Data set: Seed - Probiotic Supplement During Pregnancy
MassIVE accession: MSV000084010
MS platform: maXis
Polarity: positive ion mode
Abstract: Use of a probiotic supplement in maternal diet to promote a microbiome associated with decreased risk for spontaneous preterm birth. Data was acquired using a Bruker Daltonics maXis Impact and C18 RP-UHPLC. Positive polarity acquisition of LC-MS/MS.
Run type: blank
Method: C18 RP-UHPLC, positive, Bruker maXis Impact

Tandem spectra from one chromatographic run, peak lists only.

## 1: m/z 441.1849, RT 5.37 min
149.0569, 100.0; 439.1292, 81.2; 105.0309, 23.3; 233.0722, 19.4; 142.9348, 11.6; 150.0605, 11.3; 173.0797, 7.5; 193.0819, 7.3; 135.0799, 6.7; 439.2547, 6.3

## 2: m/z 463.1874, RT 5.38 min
463.1868, 100.0; 347.1049, 27.6; 233.0749, 5.7; 348.1094, 4.9; 461.2803, 3.7; 243.0787, 1.7; 461.2096, 1.2; 234.0808, 1.0; 271.1118, 0.9; 133.1002, 0.8

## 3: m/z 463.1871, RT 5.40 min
463.1874, 100.0; 347.1045, 19.9; 243.0805, 10.2; 233.0752, 4.6; 461.2806, 3.6; 348.1069, 3.0; 164.9168, 2.3; 461.2539, 2.2; 460.3263, 1.5; 244.0855, 1.5

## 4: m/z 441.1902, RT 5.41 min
142.9366, 100.0; 149.0559, 43.6; 163.0726, 40.4; 439.1263, 30.5; 105.0322, 27.4; 233.0751, 24.6; 361.2230, 16.6; 381.0858, 16.5; 125.0938, 16.2; 439.2609, 11.7

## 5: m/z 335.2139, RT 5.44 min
335.2135, 100.0; 269.1295, 10.3; 317.2032, 6.7; 318.2059, 2.6; 333.1924, 2.1; 183.0253, 1.6; 93.0678, 1.5; 135.1138, 1.3; 135.0774, 1.2

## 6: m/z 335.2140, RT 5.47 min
335.2132, 100.0; 317.2058, 9.6; 333.1932, 7.0; 149.0564, 6.4; 107.0463, 3.9; 81.0684, 3.5

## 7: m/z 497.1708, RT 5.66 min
497.1700, 100.0; 233.0742, 13.1; 381.0882, 7.3; 261.1050, 3.0; 157.0802, 2.5; 234.0774, 2.4; 382.0920, 1.9; 305.0944, 1.7; 375.1366, 1.2; 383.0948, 0.7

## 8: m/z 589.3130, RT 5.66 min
227.1234, 100.0; 401.2109, 49.6; 171.0983, 45.8; 383.1996, 42.9; 125.0930, 38.9; 213.1075, 38.8; 415.2244, 27.1; 397.2144, 23.7; 157.0836, 23.1; 153.0884, 22.4

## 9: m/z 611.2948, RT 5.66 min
611.2961, 100.0; 423.1905, 20.3; 437.2099, 11.0; 227.1235, 8.7; 424.1972, 6.6; 211.0914, 6.2; 609.3163, 5.1; 553.2558, 3.1; 365.0922, 3.0; 125.0947, 2.8

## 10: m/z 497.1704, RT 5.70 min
497.1701, 100.0; 233.0741, 46.0; 381.0878, 37.7; 382.0910, 8.7; 234.0768, 5.3; 383.0921, 1.6; 157.0796, 0.9

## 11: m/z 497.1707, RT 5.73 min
497.1702, 100.0; 277.0632, 28.6; 233.0739, 21.2; 381.0888, 15.2; 129.0500, 10.3; 375.1370, 3.5; 382.0894, 3.2; 278.0677, 3.1; 234.0781, 2.0; 261.1058, 1.7

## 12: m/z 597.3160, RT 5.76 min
597.3150, 100.0; 595.3336, 29.8; 409.2148, 22.9; 437.2099, 11.2; 227.1225, 9.0; 211.0907, 8.6; 410.2140, 7.1; 183.0956, 5.8; 125.0920, 3.3; 143.1054, 2.7

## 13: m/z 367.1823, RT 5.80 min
180.9864, 100.0; 162.9756, 47.7; 152.9916, 37.6; 134.9811, 24.7; 198.9951, 7.7; 365.2353, 4.1; 135.9844, 3.0; 181.9892, 2.8; 237.0456, 2.7; 106.9878, 2.1

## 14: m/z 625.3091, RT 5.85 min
622.0189, 100.0; 625.3096, 51.9; 623.0222, 29.5; 437.2074, 16.8; 539.9975, 13.0; 211.0903, 5.4; 477.9806, 4.9; 438.2114, 4.4; 558.0085, 3.7; 227.1240, 3.6

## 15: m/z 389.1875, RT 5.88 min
389.1874, 100.0; 136.9180, 38.5; 233.0747, 25.4; 154.9288, 21.8; 341.1220, 18.3; 149.0194, 11.6; 172.9374, 11.5; 323.1107, 7.9; 207.0575, 7.3; 387.1703, 7.2

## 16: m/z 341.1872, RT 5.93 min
341.1879, 100.0; 285.1251, 22.5; 269.1303, 9.3; 105.0324, 5.6; 163.0728, 5.6; 95.0853, 3.3

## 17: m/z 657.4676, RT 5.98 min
227.1236, 100.0; 469.2343, 63.8; 171.0984, 52.3; 397.2134, 52.1; 415.2266, 41.5; 189.1079, 31.0; 125.0915, 30.3; 470.2407, 27.4; 117.0893, 26.5; 311.1199, 25.6

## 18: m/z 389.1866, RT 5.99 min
389.1884, 100.0; 136.9181, 72.2; 154.9291, 47.7; 172.9388, 14.8; 341.1278, 11.8; 305.1053, 11.7; 387.1663, 9.2; 323.1100, 7.6; 133.0989, 7.2; 317.2073, 6.3

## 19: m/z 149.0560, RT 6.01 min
105.0311, 100.0; 77.0368, 18.2; 149.0555, 17.7; 95.0465, 6.7; 106.0345, 4.4; 78.0398, 2.9

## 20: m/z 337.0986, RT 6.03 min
337.0977, 100.0; 105.0309, 15.6; 149.0562, 9.2; 160.9880, 6.8; 178.9981, 5.1; 197.0072, 4.2; 150.0607, 2.9; 215.0168, 2.9; 106.0349, 2.6; 161.9925, 1.8

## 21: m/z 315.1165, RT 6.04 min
149.0564, 100.0; 105.0310, 49.7; 150.0596, 10.6; 106.0344, 4.1

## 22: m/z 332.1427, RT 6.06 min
149.0562, 100.0; 105.0311, 57.4; 160.9875, 22.4; 178.9977, 19.1; 197.0078, 16.0; 215.0182, 8.9; 150.0594, 8.8; 106.0340, 4.1; 267.0479, 3.3; 249.0383, 3.0

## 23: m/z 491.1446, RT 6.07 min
334.0890, 100.0; 149.0561, 95.8; 105.0308, 64.9; 475.0971, 52.8; 371.0729, 22.5; 160.9875, 15.2; 476.1007, 15.0; 178.9974, 13.7; 335.0924, 11.9; 197.0077, 11.0

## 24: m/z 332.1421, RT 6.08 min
149.0561, 100.0; 105.0309, 71.1; 160.9874, 28.6; 178.9978, 25.2; 197.0074, 23.0; 215.0174, 13.3; 150.0590, 9.8; 267.0472, 5.2; 106.0338, 4.6; 249.0385, 3.5

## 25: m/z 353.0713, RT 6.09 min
149.0561, 100.0; 105.0312, 46.9; 160.9873, 13.4; 150.0581, 11.2; 197.0073, 9.0; 178.9983, 7.6; 311.0749, 4.8; 249.0364, 4.3; 267.0510, 4.2; 215.0189, 3.9

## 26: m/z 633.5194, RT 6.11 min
149.0559, 100.0; 281.2416, 73.6; 263.2317, 52.0; 299.2523, 37.0; 245.2213, 36.6; 282.2461, 14.7; 155.1395, 13.0; 337.0972, 12.6; 111.1142, 12.2; 97.0991, 12.0

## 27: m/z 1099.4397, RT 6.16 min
1099.4398, 100.0; 1039.4159, 20.3; 1040.4188, 9.7; 979.4021, 4.0; 980.4066, 3.7; 1041.4242, 3.3; 920.3870, 1.8; 477.2545, 1.7; 919.3882, 1.6; 537.2832, 1.5

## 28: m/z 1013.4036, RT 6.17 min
1013.4037, 100.0; 953.3864, 19.3; 954.3916, 13.8; 893.3643, 6.4; 833.3495, 3.9; 955.3997, 3.7; 894.3554, 3.6; 477.2551, 3.1; 537.2840, 2.7; 773.3192, 2.6

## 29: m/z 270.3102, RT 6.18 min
270.3097, 100.0; 186.2176, 36.3; 187.2222, 4.6; 184.2029, 3.5; 149.0561, 3.3; 102.1250, 2.7; 105.0304, 2.2; 85.0996, 0.8

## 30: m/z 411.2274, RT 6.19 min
411.2271, 100.0; 133.0616, 7.8; 105.0677, 4.4; 163.0706, 3.1

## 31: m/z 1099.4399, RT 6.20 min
1099.4401, 100.0; 1039.4202, 18.8; 1040.4269, 7.6; 979.4081, 5.2; 980.4023, 4.2; 1041.4292, 2.7; 919.3884, 2.0; 417.2361, 1.9; 859.3525, 1.7; 920.3807, 1.6

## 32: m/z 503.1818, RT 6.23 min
149.0562, 100.0; 105.0312, 12.1; 150.0597, 12.0; 193.0817, 4.3; 99.0416, 3.2; 121.0260, 2.9; 373.2204, 2.2

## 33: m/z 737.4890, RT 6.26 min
737.4898, 100.0; 734.3068, 7.3; 735.3083, 2.9; 674.2904, 2.6; 434.2044, 1.3; 735.4589, 1.3; 614.2701, 1.3; 675.2872, 1.1; 554.2477, 1.0; 337.1001, 0.9

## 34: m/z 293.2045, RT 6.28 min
293.2050, 100.0; 151.1092, 17.2; 165.1208, 10.3; 178.9980, 6.8; 95.0445, 5.6; 152.1122, 5.3; 121.0630, 5.3; 121.0966, 4.9; 291.1851, 4.4; 275.1934, 3.5

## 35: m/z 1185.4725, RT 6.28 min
1185.4739, 100.0; 1125.4548, 17.3; 1126.4581, 7.5; 1065.4344, 4.2; 1127.4659, 2.9; 1066.4377, 2.2; 1005.4254, 2.0; 1128.4725, 1.5; 1067.4335, 1.3; 503.2745, 1.2

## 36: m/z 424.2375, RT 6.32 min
265.2460, 100.0; 266.2509, 22.2; 264.2651, 11.4; 93.0688, 4.8; 95.0821, 4.7; 135.1138, 3.8; 308.2544, 3.6; 282.2708, 3.2; 357.1411, 3.0; 140.0049, 2.8

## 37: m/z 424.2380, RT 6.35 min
265.2462, 100.0; 266.2470, 22.9; 357.1385, 11.4; 264.2654, 10.4; 95.0862, 10.1; 282.2762, 7.8; 135.1119, 6.7; 107.0839, 6.0; 83.0828, 6.0; 133.0973, 5.1

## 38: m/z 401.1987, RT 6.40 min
401.1958, 100.0; 345.1383, 29.1; 289.0774, 9.0; 149.0559, 5.5; 163.0739, 5.0; 330.1949, 4.9; 105.0294, 4.8; 197.0078, 4.5; 346.1430, 4.4; 399.2446, 4.4

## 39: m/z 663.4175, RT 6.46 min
663.4164, 100.0; 661.3699, 9.9; 345.1741, 9.4; 337.0941, 7.1; 661.6207, 6.8; 346.1740, 6.3; 351.1149, 5.8; 133.0824, 3.4; 661.8779, 3.0; 357.1359, 2.3

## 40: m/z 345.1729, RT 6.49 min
345.1718, 100.0; 289.1106, 50.6; 233.0492, 16.1; 215.0387, 11.6; 290.1136, 6.2; 163.0720, 6.1; 105.0316, 3.5; 164.0735, 1.7; 307.0838, 1.2; 158.9753, 1.1

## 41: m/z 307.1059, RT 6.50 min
163.0713, 100.0; 105.0310, 92.4; 165.0874, 27.1; 106.0341, 7.0; 149.0566, 6.0; 179.1008, 5.1

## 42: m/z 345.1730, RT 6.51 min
345.1721, 100.0; 289.1114, 55.8; 163.0699, 24.8; 105.0303, 23.7; 233.0474, 10.2; 158.9788, 9.5; 147.0793, 5.5; 176.9896, 5.5

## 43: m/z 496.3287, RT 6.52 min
184.0689, 100.0; 104.1042, 23.6; 496.3347, 13.3; 163.0718, 11.9; 124.9964, 5.9; 291.1507, 4.7; 105.0309, 4.5; 494.2984, 4.4; 261.1078, 4.2; 185.0723, 3.5

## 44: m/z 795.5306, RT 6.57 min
795.5298, 100.0; 793.4573, 1.9; 792.4504, 1.2; 792.9540, 0.9; 793.9573, 0.7

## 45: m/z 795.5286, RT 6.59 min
795.5291, 100.0; 792.4568, 3.1; 793.4492, 1.6; 792.9545, 1.5; 365.1239, 1.1; 793.9479, 0.7; 293.2057, 0.5

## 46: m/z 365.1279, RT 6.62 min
365.1271, 100.0; 105.0304, 10.7; 163.0703, 2.7; 106.0343, 2.0; 178.9978, 1.5; 197.0075, 1.5; 160.9882, 0.7

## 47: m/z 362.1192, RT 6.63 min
105.0308, 100.0; 163.0711, 45.4; 160.9868, 17.0; 178.9973, 15.6; 197.0072, 14.9; 106.0341, 8.5; 215.0176, 8.3; 164.0739, 5.1; 77.0363, 3.3

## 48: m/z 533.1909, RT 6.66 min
531.3497, 100.0; 413.1873, 8.2; 419.1617, 8.2; 227.1190, 7.8; 530.3442, 7.4; 513.2924, 6.6; 149.0575, 6.1; 151.1088, 5.3; 415.2795, 5.1; 133.0827, 5.0

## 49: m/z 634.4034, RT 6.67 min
154.0822, 100.0; 339.1504, 73.8; 142.0827, 48.0; 365.1273, 43.6; 454.3438, 40.5; 172.0923, 25.7; 337.0986, 20.4; 436.3309, 19.3; 632.3614, 15.3; 142.9351, 14.9

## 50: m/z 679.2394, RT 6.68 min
337.0959, 100.0; 365.1277, 64.5; 338.1021, 24.5; 676.3896, 17.1; 676.8850, 15.2; 366.1326, 13.8; 677.3871, 9.1; 339.1524, 8.5; 379.1053, 6.0; 163.0700, 5.8

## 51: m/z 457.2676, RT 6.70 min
457.2674, 100.0; 454.1820, 13.4; 136.9180, 11.8; 369.1539, 6.4; 154.9283, 5.8; 455.1850, 5.7; 333.1317, 4.7; 351.1443, 3.9; 172.9386, 3.4; 190.9482, 2.8

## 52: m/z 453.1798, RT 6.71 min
453.1784, 100.0; 136.9175, 4.2; 369.1529, 2.9; 154.9279, 2.5; 333.1324, 2.2; 331.1474, 1.9; 351.1421, 1.4; 190.9468, 1.0; 149.0565, 0.7; 430.1942, 0.7

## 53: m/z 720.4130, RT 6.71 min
720.4124, 100.0; 371.1542, 18.4; 365.1243, 9.1; 717.4191, 4.5; 339.1497, 4.4; 699.3049, 4.1; 681.2956, 4.0; 379.1112, 3.9; 372.1555, 3.8; 121.0613, 2.3

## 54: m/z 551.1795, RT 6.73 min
149.0557, 100.0; 105.0303, 13.3; 150.0595, 9.9; 193.0808, 6.3; 333.0865, 2.5

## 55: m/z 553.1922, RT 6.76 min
553.1921, 100.0; 333.0855, 28.7; 106.0468, 9.5; 149.0558, 6.3; 388.2963, 4.1; 334.0880, 3.9; 105.0310, 3.7; 163.0702, 3.4; 150.0613, 2.2; 233.0703, 1.9

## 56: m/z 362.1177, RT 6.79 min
105.0301, 100.0; 163.0704, 50.6; 160.9863, 18.6; 178.9960, 15.9; 243.0918, 12.2; 197.0059, 12.0; 215.0170, 8.5; 106.0337, 6.5; 164.0743, 5.6

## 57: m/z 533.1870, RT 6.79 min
163.0703, 100.0; 105.0302, 83.3; 503.1247, 78.4; 362.1176, 47.1; 399.1009, 36.5; 381.0911, 30.7; 504.1288, 25.2; 301.1006, 21.4; 521.1349, 16.7; 164.0738, 10.8

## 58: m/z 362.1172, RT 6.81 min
105.0302, 100.0; 163.0703, 51.1; 160.9859, 21.4; 178.9965, 19.5; 197.0064, 16.4; 243.0918, 14.9; 215.0161, 9.8; 106.0336, 8.2; 164.0732, 7.2

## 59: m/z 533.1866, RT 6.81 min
163.0703, 100.0; 105.0301, 92.6; 503.1245, 79.1; 362.1170, 47.5; 399.1001, 40.5; 381.0908, 31.0; 504.1281, 22.0; 301.1006, 18.7; 521.1340, 16.6; 149.0548, 11.5

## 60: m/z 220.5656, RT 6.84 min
105.0302, 100.0; 160.9855, 48.4; 178.9959, 34.7; 197.0044, 30.6; 215.0153, 18.3; 77.0361, 13.5; 147.9767, 10.9; 106.0319, 6.9; 116.9983, 5.7; 165.0193, 4.7

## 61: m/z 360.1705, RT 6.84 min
105.0300, 100.0; 163.0703, 70.6; 160.9858, 19.0; 178.9959, 18.4; 197.0064, 15.1; 215.0161, 8.5; 164.0734, 7.0; 106.0331, 6.2; 319.0403, 3.2; 283.0206, 2.4

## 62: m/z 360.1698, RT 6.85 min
105.0300, 100.0; 163.0701, 72.8; 160.9859, 17.8; 178.9958, 17.4; 197.0063, 16.9; 215.0157, 9.9; 164.0733, 7.6; 106.0335, 5.7; 319.0380, 3.8; 301.0306, 2.9

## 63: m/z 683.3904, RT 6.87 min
683.3857, 100.0; 365.1238, 10.6; 366.1277, 8.6; 681.3739, 5.4; 133.0815, 5.3; 343.2107, 5.1; 680.3386, 4.6; 163.0701, 4.4; 681.7070, 4.2; 338.2005, 3.3

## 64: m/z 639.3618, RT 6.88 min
639.3598, 100.0; 637.6879, 5.3; 637.3536, 5.2; 133.0815, 4.3; 89.0574, 3.1; 177.1072, 2.8; 407.1927, 2.0; 144.0729, 1.7; 166.0858, 1.5; 495.2445, 1.4

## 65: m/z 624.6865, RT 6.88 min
624.6840, 100.0; 622.0144, 61.8; 623.0151, 16.5; 539.9932, 7.1; 622.6793, 6.8; 133.0818, 3.9; 477.9775, 2.7; 558.0060, 2.5; 89.0571, 2.2; 475.9844, 2.2

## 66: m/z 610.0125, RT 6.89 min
610.0087, 100.0; 608.0031, 6.4; 608.3367, 6.3; 133.0818, 4.3; 89.0570, 2.9; 451.2184, 2.4; 177.1066, 2.2; 407.1915, 2.0; 121.0614, 1.9; 247.1990, 1.9

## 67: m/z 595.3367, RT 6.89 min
595.3339, 100.0; 593.3281, 9.1; 593.6614, 7.3; 133.0818, 4.6; 89.0572, 2.9; 177.1073, 2.6; 451.2207, 2.2; 407.1934, 2.0; 121.0616, 1.9; 247.1998, 1.7

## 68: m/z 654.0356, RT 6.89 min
654.0331, 100.0; 133.0820, 7.7; 650.4371, 7.4; 651.4390, 7.2; 652.0262, 6.7; 551.3098, 6.6; 652.3655, 5.9; 556.9623, 5.0; 335.1569, 4.9; 89.0576, 4.9

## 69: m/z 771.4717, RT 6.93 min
771.4688, 100.0; 133.0864, 3.2; 768.4605, 1.7; 177.1127, 1.7; 768.9628, 1.6; 247.2079, 1.4; 89.0600, 1.4; 291.2338, 1.4; 769.4672, 0.9; 121.0653, 0.8

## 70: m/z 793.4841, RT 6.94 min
793.4824, 100.0; 133.0863, 3.4; 177.1133, 1.9; 790.9750, 1.9; 89.0604, 1.7; 790.4698, 1.5; 247.2071, 1.5; 291.2339, 1.4; 166.0904, 1.3; 451.2334, 0.9

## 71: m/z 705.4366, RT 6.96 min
705.4340, 100.0; 133.0872, 2.9; 89.0608, 1.6; 702.4253, 1.6; 177.1142, 1.5; 247.2087, 1.4; 702.9265, 1.4; 291.2357, 1.1; 121.0661, 1.0; 703.4258, 0.7

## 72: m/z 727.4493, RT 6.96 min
727.4478, 100.0; 133.0875, 2.6; 89.0610, 1.5; 724.4367, 1.3; 177.1140, 1.3; 291.2360, 1.2; 724.9421, 1.2; 247.2096, 1.1; 725.4435, 0.7; 121.0655, 0.6

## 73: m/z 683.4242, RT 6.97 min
683.4203, 100.0; 133.0875, 2.9; 680.4118, 1.6; 89.0608, 1.5; 247.2093, 1.4; 680.9141, 1.3; 177.1143, 1.3; 121.0659, 1.1; 291.2357, 1.1; 681.4158, 0.8

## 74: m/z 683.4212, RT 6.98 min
683.4198, 100.0; 133.0873, 2.8; 680.4111, 1.8; 89.0605, 1.7; 680.9138, 1.3; 247.2091, 1.3; 177.1142, 1.3; 291.2362, 1.1; 121.0660, 1.0; 681.4173, 0.7

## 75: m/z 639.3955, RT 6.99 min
639.3931, 100.0; 133.0874, 2.3; 636.3841, 2.2; 89.0608, 1.5; 636.8874, 1.5; 247.2092, 1.4; 177.1144, 1.2; 121.0660, 1.2; 291.2354, 0.9; 637.3900, 0.8

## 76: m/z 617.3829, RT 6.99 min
617.3792, 100.0; 133.0876, 2.8; 614.3712, 2.1; 89.0607, 1.8; 121.0658, 1.7; 614.8710, 1.6; 247.2090, 1.6; 177.1141, 1.2; 291.2360, 0.9; 615.3749, 0.9

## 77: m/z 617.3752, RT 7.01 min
617.3748, 100.0; 133.0864, 2.4; 614.3652, 2.2; 89.0598, 1.4; 614.8675, 1.3; 247.2064, 1.3; 121.0646, 1.3; 177.1131, 1.1; 540.0129, 1.1; 615.3698, 0.9

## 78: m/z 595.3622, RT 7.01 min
595.3610, 100.0; 592.3522, 2.2; 133.0862, 1.9; 592.8552, 1.4; 121.0651, 1.3; 89.0602, 1.3; 247.2076, 1.0; 593.3553, 0.8; 165.0917, 0.6; 177.1136, 0.6

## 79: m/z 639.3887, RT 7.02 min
639.3874, 100.0; 133.0867, 2.2; 636.3781, 2.1; 636.8785, 1.5; 89.0603, 1.4; 247.2070, 1.3; 177.1124, 1.2; 121.0650, 1.1; 637.3828, 0.9; 291.2336, 0.6

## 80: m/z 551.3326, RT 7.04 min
551.3320, 100.0; 548.3235, 2.3; 548.8242, 1.8; 133.0856, 1.8; 89.0598, 1.5; 121.0643, 1.5; 247.2046, 1.1; 549.3297, 0.8; 177.1117, 0.8; 508.2766, 0.6

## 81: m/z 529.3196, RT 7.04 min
529.3187, 100.0; 526.3100, 2.9; 526.8117, 2.2; 121.0646, 1.9; 133.0857, 1.6; 89.0597, 1.4; 527.3145, 1.1; 247.2060, 0.8; 177.1125, 0.6; 466.2519, 0.5

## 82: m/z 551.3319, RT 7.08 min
551.3325, 100.0; 133.0859, 3.1; 121.0647, 2.9; 89.0591, 2.5; 548.3248, 2.4; 548.8266, 1.7; 549.3405, 1.6; 124.0801, 1.2; 165.0914, 1.2; 177.1140, 1.1

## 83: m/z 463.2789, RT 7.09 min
463.2810, 100.0; 433.1936, 29.0; 415.1836, 28.0; 379.1607, 22.8; 397.1714, 20.3; 460.2713, 13.1; 451.2063, 10.9; 434.1963, 9.2; 416.1907, 8.0; 398.1766, 6.1

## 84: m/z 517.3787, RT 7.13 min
517.3789, 100.0; 515.3752, 0.9; 89.0604, 0.7; 133.0865, 0.6; 515.3033, 0.6

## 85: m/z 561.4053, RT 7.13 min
561.4060, 100.0; 558.3290, 1.4; 133.0872, 1.3; 558.8331, 1.1; 89.0600, 0.9; 559.3466, 0.8; 177.1145, 0.7

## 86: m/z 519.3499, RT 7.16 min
517.3880, 100.0; 519.3489, 92.1

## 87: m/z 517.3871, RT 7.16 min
517.3876, 100.0; 133.0893, 2.1; 515.3826, 1.6; 89.0628, 1.3; 515.3099, 0.7; 102.0689, 0.6; 87.0471, 0.6; 514.3175, 0.6; 124.0825, 0.5; 121.0683, 0.5

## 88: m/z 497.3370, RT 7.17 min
497.3368, 100.0; 494.3270, 4.1; 89.0625, 3.6; 133.0902, 2.7; 494.8287, 2.3; 495.3407, 1.5; 433.2097, 1.3; 415.1956, 1.1; 177.1172, 0.9; 379.1703, 0.7

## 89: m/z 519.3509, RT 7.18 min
519.3506, 100.0; 517.3890, 56.2; 133.0902, 2.5; 516.3424, 2.2; 89.0625, 1.3; 463.3195, 1.2

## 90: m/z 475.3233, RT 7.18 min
473.3617, 100.0; 475.3224, 88.7; 472.3144, 4.7; 472.8146, 3.3; 133.0894, 3.1; 89.0628, 2.4

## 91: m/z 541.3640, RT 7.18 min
541.3636, 100.0; 133.0901, 1.7; 538.3576, 1.7; 89.0619, 1.5; 539.3615, 1.5; 538.8574, 1.2; 177.1172, 0.8; 102.0706, 0.8; 539.6685, 0.7; 144.0789, 0.7

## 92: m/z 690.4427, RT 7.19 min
690.4419, 100.0; 375.2635, 2.4; 687.4323, 2.1; 133.0891, 1.6; 89.0612, 1.3; 144.0819, 1.1; 688.4390, 1.1; 261.2297, 1.1; 121.0680, 1.0; 687.9343, 1.0

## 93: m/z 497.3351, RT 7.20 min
497.3343, 100.0; 494.3259, 2.5; 494.8287, 2.0; 89.0621, 2.0; 133.0888, 1.8; 415.1943, 1.7; 433.2034, 1.6; 177.1178, 1.1; 495.3062, 1.0; 379.1758, 1.0

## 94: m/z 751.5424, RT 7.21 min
751.5429, 100.0; 749.5256, 1.1

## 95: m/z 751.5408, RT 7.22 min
751.5408, 100.0; 749.5256, 0.9

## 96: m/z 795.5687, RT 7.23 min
795.5687, 100.0

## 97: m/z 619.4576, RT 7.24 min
619.4574, 100.0; 540.0223, 3.6; 617.4421, 2.7; 558.0342, 1.2; 478.0041, 1.1; 617.3896, 0.9; 393.9841, 0.7; 476.0060, 0.6; 413.9901, 0.6; 456.0006, 0.6

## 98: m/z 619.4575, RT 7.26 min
619.4574, 100.0; 540.0214, 2.1; 617.4401, 1.4; 558.0336, 0.8; 478.0027, 0.8

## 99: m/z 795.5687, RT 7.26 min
795.5685, 100.0

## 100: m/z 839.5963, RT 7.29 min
839.5956, 100.0; 837.5789, 1.3
